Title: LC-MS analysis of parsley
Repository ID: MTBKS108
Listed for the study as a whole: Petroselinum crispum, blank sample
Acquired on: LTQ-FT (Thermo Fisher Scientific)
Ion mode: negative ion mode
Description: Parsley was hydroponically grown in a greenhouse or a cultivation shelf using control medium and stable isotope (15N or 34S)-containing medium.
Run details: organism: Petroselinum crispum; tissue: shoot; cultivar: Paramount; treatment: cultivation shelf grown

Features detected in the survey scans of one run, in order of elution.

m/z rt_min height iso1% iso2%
614.7462 13.90 8.1e4 - -
561.1982 13.90 7.9e4 - -
1120.6226 13.90 7.9e4 - -
959.6841 13.90 7.5e4 - -
967.4355 13.90 7.4e4 - -
612.6501 13.90 7.3e4 - -
563.8401 13.90 7.1e4 - -
1127.6560 13.90 7.0e4 - -
748.6486 13.90 7.0e4 - -
912.2765 13.90 6.9e4 - -
519.2152 13.90 6.8e4 37 -
431.0864 13.90 6.6e4 - -
747.0921 13.90 6.6e4 - -
614.1914 13.90 6.5e4 - -
133.0139 13.90 6.2e4 - -
560.3232 13.90 6.0e4 - -
943.2765 13.90 5.9e4 - -
677.0301 13.90 5.6e4 - -
397.0620 13.90 5.6e4 - -
1381.8918 13.90 5.2e4 - -
552.7741 13.90 5.2e4 - -
483.0764 13.90 5.1e4 - -
520.7200 13.90 5.1e4 - -
560.7603 13.90 4.6e4 - -
847.0806 13.90 4.5e4 - -
615.7999 13.90 4.5e4 - -
480.4925 13.90 4.4e4 - -
846.0828 13.90 4.3e4 - -
839.1677 13.90 4.3e4 - -
1105.5239 13.90 4.3e4 - -
841.1317 13.90 4.1e4 - -
552.7651 13.90 4.1e4 - -
610.5681 13.90 3.9e4 - -
674.4885 13.90 3.8e4 - -
789.6695 13.90 3.8e4 - -
481.1357 13.90 3.8e4 - -
1343.8968 13.90 3.8e4 - -
671.9657 13.90 3.6e4 - -
367.0515 13.90 3.5e4 - -
633.1879 13.90 3.5e4 - -
